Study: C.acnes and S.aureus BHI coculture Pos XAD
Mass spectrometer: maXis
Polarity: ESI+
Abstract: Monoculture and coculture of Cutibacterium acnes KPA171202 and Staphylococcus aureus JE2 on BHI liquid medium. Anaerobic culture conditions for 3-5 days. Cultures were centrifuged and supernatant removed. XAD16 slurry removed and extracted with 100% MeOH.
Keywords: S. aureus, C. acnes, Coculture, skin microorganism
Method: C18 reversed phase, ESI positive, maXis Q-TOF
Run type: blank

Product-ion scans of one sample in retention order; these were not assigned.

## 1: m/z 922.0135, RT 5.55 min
strong (>30%): 274.0916 922.0076
medium (5-30%): 127.0890 144.0669 147.0723 186.0845 188.0774 197.0444 204.0849 213.1261 217.1125 226.1299 229.0951 229.1555 230.1114 232.0809 238.0732 245.1099 263.1374 276.1283 283.1361 292.1047 293.1037 314.1692 329.1823 344.1865 366.1404 375.1460 459.1636 495.1838 583.3010 644.0071 763.9377 827.4115 919.3926 919.6288

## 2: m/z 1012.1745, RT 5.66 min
strong (>30%): 204.0863 245.1131 274.0937 292.1023
medium (5-30%): 104.0540 144.0637 167.0363 186.0789 215.0514 215.1453 217.1166 229.1534 230.1153 244.1288 246.1173 256.0795 275.0948 276.1007 293.1097 314.1779 316.1910 329.1834 341.1906 342.1812 344.1829 366.1369 428.2153 480.1729 495.1790 496.1879 583.3242 584.3132 683.3832 827.4381 959.5508 977.4565

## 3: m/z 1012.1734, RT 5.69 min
strong (>30%): 204.0881 245.1133 274.0923 292.1033
medium (5-30%): 123.0481 138.0545 167.0326 186.0736 186.1201 205.0821 212.1072 215.1375 229.1143 230.1109 244.1256 246.1148 263.1416 274.1396 275.0992 293.1074 344.1919 360.1935 366.1373 373.1674 440.2490 454.1499 495.1736 497.1877 505.2598 583.3159 584.3258 585.2756 827.4199 828.4544 883.4877 926.4980

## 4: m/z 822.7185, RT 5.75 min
strong (>30%): 274.0906 292.1001
medium (5-30%): 98.0259 116.0689 120.0803 121.0260 138.0604 167.0289 168.0638 186.0739 187.1134 197.0445 204.0863 215.1369 217.1140 217.1327 227.1055 229.1517 230.1058 245.1203 256.0791 275.0958 293.1052 341.1857 383.2271 531.3043 627.3507 728.3931
weak (<5%): 213.1293 231.1118 232.0778 244.1325 279.1397 400.2190 440.2441 527.1951

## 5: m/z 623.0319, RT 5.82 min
strong (>30%): 477.9891 540.0063 623.0326
medium (5-30%): 289.9435 331.9516 351.9573 393.9714 413.9763 415.9722 455.9881 457.9835 475.9934 541.0084 558.0161
weak (<5%): 247.9305 269.9366 274.9376 287.9488 290.9296 291.9343 309.9522 311.9467 329.9578 333.9469 352.9457 353.9610 373.9635 391.9749 395.9666 416.9693 478.9801 559.0192

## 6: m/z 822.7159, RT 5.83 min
strong (>30%): 274.0908 383.2301
medium (5-30%): 138.0566 155.0805 167.0336 179.0343 186.0748 197.0462 204.0854 215.0558 215.1371 229.1534 230.1113 232.0801 256.0794 275.0955 286.1776 292.0996 366.1353 384.2306 627.3510 728.4022 790.4300
weak (<5%): 120.0826 144.0661 172.0640 200.1022 205.0877 214.0728 226.1163 244.1310 245.1098 293.1022 495.1799 729.4052 791.4207

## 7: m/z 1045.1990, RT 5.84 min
strong (>30%): 204.0880 274.0909 292.1010 344.1770
medium (5-30%): 138.0512 144.0662 173.0923 186.0748 197.0404 205.0919 214.1259 215.0556 215.1404 217.1184 227.1029 228.1338 229.1571 230.1065 244.1317 245.1333 256.0892 258.1462 275.0952 315.1658 342.1806 345.1842 366.1346 367.1421 428.2070 440.2550 454.1590 495.1745 583.3237 657.2274 926.5064 927.5022

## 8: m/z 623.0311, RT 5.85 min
strong (>30%): 477.9889 540.0052 558.0161 623.0329
medium (5-30%): 289.9394 331.9543 351.9613 393.9679 413.9775 415.9704 455.9886 457.9837 475.9937 541.0065
weak (<5%): 125.9900 204.9729 274.9340 287.9522 291.9395 292.9203 311.9458 329.9587 333.9469 349.9631 352.9463 353.9529 373.9659 395.9657 411.9819 559.0147

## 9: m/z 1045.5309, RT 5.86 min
strong (>30%): 204.0844 274.0902 292.1003 344.1786
medium (5-30%): 179.0354 182.0434 186.0723 227.0784 227.1031 228.1360 229.1492 230.1131 244.1296 245.1198 256.0867 275.0937 293.1058 326.1881 341.1836 342.1848 345.1870 346.1890 366.1396 373.1790 428.2169 440.2565 472.2392 495.1851 504.2532 530.2427 583.3220 644.0114 926.5148 927.5031 929.5011 1043.3190

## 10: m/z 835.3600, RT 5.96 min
strong (>30%): 229.1560 230.1094 274.0909 292.1012
medium (5-30%): 138.0587 157.0926 167.0343 173.0897 186.1218 197.0453 203.1053 204.0898 214.0694 215.0535 215.1340 229.1005 238.0674 244.1058 244.1332 245.1135 256.0775 263.1006 275.0949 293.1075 314.0840 337.1532 366.1385 434.1634 440.1899 440.2446 441.2524 457.2156 525.2286 544.1998 584.2001 697.2897

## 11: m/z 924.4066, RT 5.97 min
strong (>30%): 204.0877 229.1557 274.0917 292.1016 922.0120
medium (5-30%): 126.0574 144.0659 182.0480 183.1474 184.1525 186.0766 186.1237 197.0462 201.1244 213.1240 214.0660 230.1126 232.0819 244.1282 245.1179 246.1248 275.0940 284.1234 313.1302 320.1583 327.1852 341.1785 342.1838 344.1855 347.0969 440.2467 459.1690 495.1863 531.1991 921.3590 924.4133

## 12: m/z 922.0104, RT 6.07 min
strong (>30%): 204.0866 274.0901 922.0097
medium (5-30%): 125.0211 126.0578 144.0629 155.0735 186.0739 187.1028 197.0443 212.0988 213.1264 228.1092 229.1550 230.1177 232.0779 244.1275 245.1212 264.1379 275.0966 276.0992 284.1196 292.0999 293.1037 296.1700 324.1870 345.1800 346.1028 356.1718 367.0821 440.1969 440.2525 456.1453 459.1734 492.2332 512.2564

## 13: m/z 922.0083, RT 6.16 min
strong (>30%): 204.0859 274.0909 292.1004 922.0145
medium (5-30%): 120.0663 136.0749 144.0627 167.0298 179.0299 186.0738 187.1035 189.0940 203.1098 205.0898 209.0896 212.1030 229.1532 230.1126 244.1302 245.1123 275.0906 318.1557 341.1921 342.1403 344.1869 346.0943 352.1159 357.1656 366.1405 373.1635 397.1691 428.2105 440.2532 463.2137 740.2354 919.4126

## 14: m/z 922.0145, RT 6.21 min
strong (>30%): 229.1531 274.0908 922.0126
medium (5-30%): 120.0800 121.0299 138.0512 142.0605 146.0603 167.0320 168.0551 169.1321 186.0779 197.0473 204.0834 213.1296 215.1376 217.1305 226.1138 227.1682 230.1111 244.1288 245.1107 256.0819 275.0897 284.1273 292.1028 293.0980 308.1891 341.1681 402.1109 417.1910 440.2462 509.2570 542.1951 737.3104 818.3514

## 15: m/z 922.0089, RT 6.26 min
strong (>30%): 204.0860 229.1542 274.0905 292.1014 922.0111
medium (5-30%): 121.0281 126.0549 144.0688 155.0282 159.0977 179.0291 186.0759 187.0813 197.0486 203.1008 205.0874 214.0685 229.1148 230.1161 244.1258 245.1133 270.1084 275.0948 292.0702 294.1858 301.1458 323.1722 346.0846 359.1828 366.1351 399.1266 440.2471 454.2534 581.2314 607.7826 737.2942

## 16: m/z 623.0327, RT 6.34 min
strong (>30%): 477.9881 540.0043 558.0167 623.0322
medium (5-30%): 125.9915 287.9492 289.9445 331.9536 333.9488 351.9584 393.9691 413.9768 415.9720 455.9914 457.9825 475.9925 478.9840 541.0064
weak (<5%): 274.9294 290.9277 291.9384 309.9556 329.9595 373.9655 395.9644 411.9803 416.9543 559.0255

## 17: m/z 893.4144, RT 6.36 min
strong (>30%): 230.1142 274.0896 292.1023
medium (5-30%): 116.0778 126.0566 167.0423 169.0664 183.1460 186.0739 197.0483 204.0848 213.0864 214.0709 214.1177 215.1402 229.1531 244.1286 245.1148 275.0984 276.0970 294.1812 326.2102 338.2318 344.1796 345.1867 365.2148 366.1420 373.1818 440.2612 455.2762 495.1916 496.1897 594.3344 728.3907 838.4431 891.4289

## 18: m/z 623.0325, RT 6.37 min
strong (>30%): 477.9898 540.0058 558.0167 623.0332
medium (5-30%): 287.9473 289.9430 309.9502 331.9517 351.9572 353.9573 373.9626 393.9708 395.9678 413.9759 415.9738 455.9884 457.9850 475.9937 541.0131 559.0178
weak (<5%): 125.9912 247.9288 268.9911 269.9364 290.9252 311.9503 329.9590 333.9512 349.9626 352.9476 354.9378 391.9730 411.9842 478.9923 494.0065 602.0283

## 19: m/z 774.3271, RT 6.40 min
strong (>30%): 320.1584
medium (5-30%): 116.0669 120.0638 121.0310 129.1012 148.0633 155.0812 169.1320 197.1236 211.1426 215.1368 217.1144 223.1087 229.1624 230.1128 231.1107 244.1247 244.1610 245.1215 274.0889 312.1860 321.1590 427.1782 428.2013 654.2945
weak (<5%): 127.0891 185.1719 186.1225 196.1125 202.0835 212.1127 226.0810 284.1264 302.1606 399.1986 625.6344

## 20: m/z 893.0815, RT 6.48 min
strong (>30%): 204.0854 230.1122 274.0914 292.1016
medium (5-30%): 167.0332 186.0758 197.0450 229.1531 231.1146 245.1117 256.0811 275.0936 344.1787 365.2169 366.1371 440.2523 495.1778 594.3231 609.3410 728.3921 838.4517 891.4588
weak (<5%): 121.0277 138.0540 213.0861 215.0489 215.1399 227.1014 232.1174 293.1071 314.0869 337.2199 456.2561 583.3219 772.4042 839.4598

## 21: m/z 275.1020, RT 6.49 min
strong (>30%): 156.0791 184.0750
medium (5-30%): 154.0649 159.0917 168.0837 185.0845 194.0583 202.0852 203.0850
weak (<5%): 118.0624 130.0094 131.0530 132.0788 157.0802 184.9595 185.1595 188.0647 195.0781 196.0910 212.0757 272.1011

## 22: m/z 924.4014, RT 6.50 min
strong (>30%): 204.0875 229.1549 274.0949 922.0093
medium (5-30%): 133.0565 138.0546 168.0694 186.0743 215.0518 216.0912 217.1196 230.1135 230.1586 244.1253 245.1142 246.1186 256.0825 273.0576 274.0566 275.0913 275.1339 292.1029 293.1012 344.1967 358.1685 366.1374 440.2434 455.2738 509.2570 516.2094 558.2910 594.3406 627.2443 670.3547 757.3619 922.3542

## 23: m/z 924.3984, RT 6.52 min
strong (>30%): 204.0848 274.0936 292.1049 922.0217
medium (5-30%): 169.1288 186.0766 187.1074 197.0469 205.0968 211.1401 212.0993 215.1340 217.1328 229.1516 230.1118 234.1037 244.1348 245.1146 256.0857 275.0993 341.1820 344.1884 361.1965 397.6519 415.2079 428.2066 440.1891 440.2502 441.2730 453.2010 495.1679 548.2108 583.3315 600.2607 710.3129 737.3431

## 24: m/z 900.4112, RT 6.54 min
strong (>30%): 230.1128 274.0912 292.1003
medium (5-30%): 167.0318 179.0371 183.1525 186.0738 196.0599 204.0843 205.0872 211.1414 215.0534 220.0639 229.1512 232.0842 238.0667 244.1236 245.1159 256.0723 261.1180 275.0821 344.1482 344.1857 366.1169 383.2314 424.2768 440.2473 455.2585 461.2199 495.1725 588.2951 594.3215 648.2348 693.8198 728.3883 775.6426

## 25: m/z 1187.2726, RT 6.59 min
strong (>30%): 204.0849 274.0908 292.1012 344.1812 653.3563
medium (5-30%): 167.0424 186.0745 227.0997 229.1568 230.1172 245.1188 275.0961 276.0942 296.1888 341.1712 345.1841 366.1369 440.2468 453.2334 472.2585 474.2384 495.1889 540.2739 583.3231 584.3314 636.3429 654.3495 655.3578 657.2406 926.4898 927.4933 949.3382 1025.5646 1139.5452 1147.5734
weak (<5%): 675.3459

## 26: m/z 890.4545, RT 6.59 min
strong (>30%): 230.1127 274.0916 292.1017
medium (5-30%): 167.0332 168.0651 186.0751 197.0441 204.0856 229.1576 231.1144 245.1102 275.0939 337.2213 344.1801 365.2165 366.1393 495.1861 583.3305 594.3256 838.4486 839.4449
weak (<5%): 179.0312 205.0860 213.0848 214.0725 215.0504 215.1383 244.1273 247.1303 256.0810 293.1039 496.1822 595.3089 609.3367 657.2421 728.3724

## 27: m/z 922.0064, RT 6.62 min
strong (>30%): 204.0860 274.0941 922.0074
medium (5-30%): 167.0343 186.0734 197.0405 205.0918 217.1247 219.1328 220.1362 228.1420 229.1510 230.1223 244.1252 245.1106 246.1160 256.0809 257.0782 262.1045 275.0971 292.0684 292.1045 314.0784 314.1905 326.2008 344.1816 352.1314 366.1379 373.1742 440.2473 495.1771 583.3235 613.2109 659.3460 919.3671 920.4062

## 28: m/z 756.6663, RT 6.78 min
strong (>30%): 129.1016 176.0367 200.1008 201.1208 229.1173 244.0905 247.0736 264.0972 284.1603 286.1361 357.1224 375.1292 490.1607
medium (5-30%): 147.1095 187.1452 199.1791 219.0810 227.1773 228.1739 229.1525 244.1274 245.1090 246.0914 248.0797 274.0946 311.1314 315.1272 357.1717 376.2570 426.1560 472.1462 473.1397 491.1621 575.2438 585.2244 603.2421

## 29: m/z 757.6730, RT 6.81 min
strong (>30%): 129.1013 176.0358 201.1207 219.0773 229.1158 244.0919 247.0749 264.0989 284.1580 375.1306 472.1498 490.1591 491.1642 603.2433
medium (5-30%): 147.1104 148.0423 183.0784 187.1440 199.1779 200.0991 229.0622 229.1559 245.1162 246.0886 286.1385 311.1326 315.1306 342.1996 357.1171 357.1719 376.2548 385.2030 408.1491 473.1354 575.2493 585.2325

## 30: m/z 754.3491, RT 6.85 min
strong (>30%): 129.1011 176.0380 201.1216 219.0800 247.0748 264.1004 490.1605
medium (5-30%): 130.0847 159.0896 161.0913 173.1260 187.1424 189.0867 200.1009 215.1384 229.0651 229.1160 244.0908 246.0933 248.0775 284.1575 286.1355 311.1321 315.1243 342.1979 357.1214 357.1742 375.1347 385.2076 470.2813 472.1427 473.1335 512.2655 575.2578 585.2330 603.2457

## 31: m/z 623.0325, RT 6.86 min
strong (>30%): 477.9886 540.0064 558.0194 623.0349
medium (5-30%): 289.9419 331.9514 351.9569 393.9701 395.9639 413.9753 415.9718 455.9854 457.9817 475.9942 541.0078
weak (<5%): 125.9903 204.9708 269.9355 274.9308 290.9276 291.9407 309.9468 311.9457 329.9580 333.9502 349.9675 353.9581 373.9654 391.9782 416.9523 478.9875 496.0008 559.0208 602.0206

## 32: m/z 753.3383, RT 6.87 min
strong (>30%): 176.0373 201.1227 247.0742 286.1368 342.2029 490.1586
medium (5-30%): 129.1004 147.1107 148.0405 159.0909 199.1811 200.1007 219.0823 227.1753 228.1758 229.0601 229.1153 230.1146 244.0875 244.1300 245.1080 246.0901 264.0980 284.1595 311.1335 315.1287 357.1238 357.1735 375.1272 376.1332 426.1570 472.1484 473.1353 491.1632 523.3304 603.2473

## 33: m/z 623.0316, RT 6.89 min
strong (>30%): 477.9905 540.0063 558.0167 623.0330
medium (5-30%): 269.9383 287.9471 289.9456 331.9513 351.9585 353.9558 393.9733 395.9683 413.9767 415.9702 455.9871 457.9824 475.9938 478.9887 541.0079
weak (<5%): 125.9938 248.9782 274.9299 290.9303 329.9624 414.9596

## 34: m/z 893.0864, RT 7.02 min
strong (>30%): 204.0872 230.1121 274.0900 292.1005
medium (5-30%): 150.0544 167.0308 179.0338 183.1478 186.0751 197.0433 205.0881 211.1401 214.0715 227.1018 229.1544 245.1127 256.0767 275.0983 293.1087 344.1789 440.2451 495.1758 583.3267 584.3231 594.3192 657.2362 728.3964 891.4645
weak (<5%): 138.0574 187.0783 244.1286 342.1809 454.2579 455.2608 653.3653 838.4665

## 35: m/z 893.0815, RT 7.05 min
strong (>30%): 230.1109 274.0895 292.1011
medium (5-30%): 126.0572 186.0767 197.0430 201.1213 204.0862 227.1053 229.1535 231.1147 232.0796 256.0782 275.0947 344.1786 365.2252 366.1426 495.1874 583.3271 594.3300 653.3474 657.2352 728.3934 890.3009
weak (<5%): 167.0376 208.0542 215.1350 216.0964 238.0709 310.1085 337.2259 419.1729 453.2384 609.3350 610.3549 772.3936

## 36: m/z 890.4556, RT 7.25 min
strong (>30%): 230.1137 274.0921 292.1016
medium (5-30%): 147.0819 186.0718 197.0450 204.0845 215.1419 229.1528 231.1230 243.1550 245.1115 256.0731 275.0984 320.1757 343.1839 344.1792 345.1827 366.1342 383.2242 454.2478 495.1855 583.3300 594.3170 594.3561 595.3260 610.3365 636.7948 638.3315 644.0439 654.3755 810.3861 827.8870 835.8247 849.3718 852.9149

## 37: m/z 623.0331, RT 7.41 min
strong (>30%): 477.9899 540.0061 558.0157 623.0330
medium (5-30%): 274.9330 289.9430 290.9270 291.9355 331.9544 351.9632 353.9508 393.9696 413.9770 415.9728 455.9870 457.9849 475.9970 541.0096
weak (<5%): 125.9941 204.9706 268.9839 287.9459 329.9570 333.9479 334.9358 349.9613 352.9468 354.9456 373.9653 391.9765 395.9679 416.9721 478.9824 495.9902 559.0120 621.4236

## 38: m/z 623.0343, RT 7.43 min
strong (>30%): 477.9862 540.0052 623.0299
medium (5-30%): 287.9433 289.9412 290.9271 331.9539 351.9600 353.9555 393.9682 413.9778 415.9733 455.9873 457.9827 475.9910 541.0110 558.0181
weak (<5%): 125.9924 204.9748 247.9334 285.9526 291.9359 329.9579 333.9457 352.9450 354.9378 373.9633 391.9720 478.9761 559.0154

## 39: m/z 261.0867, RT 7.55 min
strong (>30%): 170.0590 188.0733
medium (5-30%): 111.0490 115.0552 136.0728 142.0634 145.0793 171.0680 173.0812 189.0703
weak (<5%): 120.0869 200.0477 201.1017 212.0216 259.1831

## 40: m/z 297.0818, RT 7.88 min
strong (>30%): 266.9985 283.0286
medium (5-30%): 105.0715 140.0857 177.9786 209.0206 225.0395 226.0381 245.0018 248.9877 265.0168 267.9628 268.0040 268.9942 281.0502 282.0424 284.0293 285.0312
